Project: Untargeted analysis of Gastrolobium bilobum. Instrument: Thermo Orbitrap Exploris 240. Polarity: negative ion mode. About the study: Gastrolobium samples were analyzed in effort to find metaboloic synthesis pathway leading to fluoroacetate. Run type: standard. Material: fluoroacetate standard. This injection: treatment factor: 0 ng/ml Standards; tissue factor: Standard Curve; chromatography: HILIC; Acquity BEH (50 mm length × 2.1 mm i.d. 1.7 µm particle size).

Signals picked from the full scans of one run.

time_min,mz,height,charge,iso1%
2.95,258.9513,1.3e5,-,-
2.95,144.8943,3.8e4,-,-
2.96,328.8270,1.0e5,-,-
2.96,275.8797,6.4e4,-,-
2.96,227.0602,6.1e4,-,-
2.96,324.8347,4.9e4,-,-
2.96,192.9330,4.3e4,-,-
2.96,205.9233,4.0e4,-,-
2.96,96.0204,3.5e4,-,-
2.96,226.8013,3.3e4,-,-
2.96,199.8869,2.2e5,-,-
2.96,231.9553,7.5e4,-,-
2.96,324.9081,3.3e4,-,-
2.96,235.9261,2.8e5,-,-
2.96,224.9087,2.0e5,-,-
2.96,147.9410,2.8e4,-,-
2.96,228.9603,2.2e5,-,-
2.96,68.9959,1.0e5,-,-
2.96,203.0739,4.3e4,-,-
2.97,338.8604,3.8e4,-,-
2.97,75.0087,1.4e5,-,-
2.97,482.7892,8.3e4,-,-
2.97,195.8946,6.3e4,-,-
2.97,254.9393,3.9e4,-,-
2.97,215.8685,3.6e4,-,-
2.97,166.9937,8.9e4,-,-
2.97,264.8819,4.4e4,-,-
2.97,134.0473,4.0e4,-,-
2.98,256.9639,4.1e4,-,-
2.98,310.8578,3.9e4,-,-
2.98,191.8550,3.7e4,-,-
2.98,82.0285,3.6e4,-,-
2.98,181.9768,1.3e5,-,-
2.98,225.8973,1.1e5,-,-
2.98,96.0203,4.2e4,-,-
2.98,212.8817,3.9e4,-,-
2.98,82.9719,3.4e4,-,-
2.98,231.9552,7.7e4,-,-
2.98,476.7761,7.2e4,-,-
2.98,100.9049,8.2e4,-,-
2.98,161.0456,5.6e4,-,-
2.98,304.9112,4.4e4,-,-
2.98,157.8716,3.0e4,-,-
2.99,346.9784,7.3e4,-,-
2.99,230.9984,8.6e4,-,-
2.99,188.8877,4.2e4,-,-
2.99,190.8884,4.2e4,-,-
2.99,190.9239,3.4e4,-,-
2.99,184.8898,2.4e4,-,-
2.99,96.9696,8.1e4,-,-
2.99,218.9651,5.7e4,-,-
2.99,187.9417,3.6e4,-,-
2.99,126.8810,1.4e5,-,-
2.99,340.8358,9.5e4,-,-
2.99,229.8742,4.5e4,-,-
3.00,214.8800,1.2e5,-,-
3.00,180.9787,4.3e4,-,-
3.00,206.9663,4.2e4,-,-
3.00,521.7737,2.6e4,-,-
3.00,184.9929,7.2e4,-,-
3.00,162.8935,6.2e4,-,-
3.00,146.0347,5.7e4,-,-
3.00,230.9486,3.8e4,-,-
3.00,194.9888,3.6e4,-,-
3.00,234.8324,2.9e4,-,-
3.01,68.9959,9.6e4,-,-
3.01,248.8872,8.5e4,-,-
3.01,126.9051,4.2e4,-,-
3.01,232.9316,2.7e4,-,-
3.02,168.8755,6.1e4,-,-
3.02,91.0241,6.0e4,-,-
3.02,230.7663,4.7e4,-,-
3.02,226.8013,4.3e4,-,-
3.02,216.8769,4.2e4,-,-
3.02,90.9846,3.7e4,-,-
3.02,316.8745,3.6e4,-,-
3.02,304.9143,2.6e4,-,-
3.02,173.9262,2.4e4,-,-
3.02,470.8384,4.3e4,-,-
3.03,372.9007,3.6e4,-,-
3.03,170.8333,6.1e4,-,-
3.03,310.8577,3.9e4,-,-
3.03,172.8302,2.9e4,-,-
3.03,410.8126,3.1e4,-,-
3.03,210.9836,6.4e4,-,-
3.03,155.8970,4.7e4,-,-
3.04,227.0613,6.0e4,-,-
3.04,101.9809,2.9e4,-,-
3.04,362.8752,2.9e4,-,-
3.04,224.8035,6.6e4,-,-
3.04,157.8719,4.8e4,-,-
3.04,68.9959,1.0e5,-,-
3.04,82.0285,3.0e4,-,-
3.04,66.0098,1.0e5,-,-
3.04,80.0016,4.8e4,-,-
3.04,384.8463,4.2e4,-,-
3.05,196.8943,6.6e4,-,-
3.05,168.8363,5.2e4,-,-
3.05,147.9422,2.6e4,-,-
3.05,185.8658,2.6e4,-,-
3.05,330.8071,3.8e4,-,-
3.05,199.0068,3.8e4,-,-
3.05,164.9285,3.0e4,-,-
3.05,147.0187,2.4e4,-,-
3.05,189.8581,2.3e5,-,-
3.05,404.8461,1.5e5,-,-
3.05,160.0377,3.4e4,-,-
3.06,227.0569,7.0e4,-,-
3.06,121.0394,3.5e4,-,-
3.06,175.9595,3.4e4,-,-
3.06,462.8048,3.2e4,-,-
3.06,311.1687,2.4e4,-,-
3.06,227.0610,5.7e4,-,-
3.06,335.8908,3.5e4,-,-
3.06,163.0248,7.6e4,-,-
3.07,299.9190,2.8e4,-,-
3.07,384.8616,3.6e4,-,-
3.07,256.9208,2.9e4,-,-
3.07,470.8376,2.8e4,-,-
3.07,191.8551,4.8e4,-,-
3.07,135.0425,3.9e4,-,-
3.07,349.8670,2.6e4,-,-
3.07,310.8581,3.3e4,-,-
3.07,148.9702,2.5e4,-,-
3.08,182.9800,6.9e4,-,-
3.08,226.8012,4.8e4,-,-
3.08,210.8841,4.1e4,-,-
3.08,378.8097,3.8e4,-,-
3.08,178.9043,3.5e4,-,-
3.08,343.8935,3.3e4,-,-
3.08,192.9283,3.2e4,-,-
3.08,203.0739,3.6e4,-,-
3.08,316.8011,3.1e4,-,-
3.09,68.9959,9.5e4,-,-
3.09,342.8774,3.0e4,-,-
3.09,254.9391,4.1e4,-,-
3.09,180.8620,3.0e4,-,-
3.09,203.0749,2.8e4,-,-
3.09,161.8845,2.7e4,-,-
3.10,192.9286,3.3e4,-,-
3.10,327.9061,3.1e4,-,-
3.10,388.8399,3.0e4,-,-
3.10,524.8488,4.6e4,-,-
3.10,362.8751,2.8e4,-,-
3.10,376.8124,7.4e4,-,-
3.10,79.0176,3.7e4,-,-
3.11,168.8755,3.3e4,-,-
3.11,168.9895,3.5e4,-,-
3.11,307.8558,2.9e4,-,-
3.11,227.0602,6.1e4,-,-
3.11,240.8709,4.0e4,-,-
3.11,163.9288,3.4e4,-,-
3.12,80.0016,5.7e4,-,-
3.12,134.0472,4.7e4,-,-
3.12,232.9320,3.6e4,-,-
3.12,259.9183,3.0e4,-,-
3.12,417.8545,2.5e4,-,-
3.12,285.9087,3.4e4,-,-
3.12,191.9463,3.1e4,-,-
3.12,337.8606,3.0e4,-,-
3.12,408.8231,1.1e5,-,-
3.12,342.8774,4.2e4,-,-
3.12,410.8121,3.6e4,-,-
3.12,119.9470,3.2e4,-,-
3.12,318.8715,2.7e4,-,-
3.13,135.0425,4.1e4,-,-
3.13,311.1688,3.0e4,-,-
3.13,349.8672,2.6e4,-,-
3.13,162.8936,2.5e4,-,-
3.13,68.9960,9.7e4,-,-
3.13,387.8421,4.3e4,-,-
3.13,191.0199,3.1e4,-,-
3.13,79.0176,3.4e4,-,-
3.14,540.8209,7.3e4,-,-
3.14,238.8699,3.0e4,-,-
3.14,262.9761,3.4e4,-,-
3.14,116.9285,3.0e4,-,-
3.14,182.9994,9.6e4,-,-
3.14,378.8099,3.5e4,-,-
3.14,146.9617,2.5e4,-,-
3.15,324.9081,4.2e4,-,-
3.15,163.9289,3.3e4,-,-
3.15,470.8376,3.1e4,-,-
3.15,177.0921,2.7e4,-,-
3.15,159.8869,3.0e4,-,-
3.15,161.8846,2.4e4,-,-
3.15,378.8452,2.8e4,-,-
3.16,462.8050,4.9e4,-,-
3.16,472.8335,1.8e5,-,-
3.16,191.9463,3.0e4,-,-
3.16,227.0602,5.5e4,-,-
3.16,271.1663,3.6e4,-,-
3.16,307.8560,2.8e4,-,-
3.17,524.8487,4.5e4,-,-
3.17,338.8588,2.5e4,-,-
3.17,182.9803,6.6e4,-,-
3.17,190.8426,3.0e4,-,-
3.17,168.9894,4.5e4,-,-
3.17,199.0067,3.4e4,-,-
3.17,410.8643,3.1e4,-,-
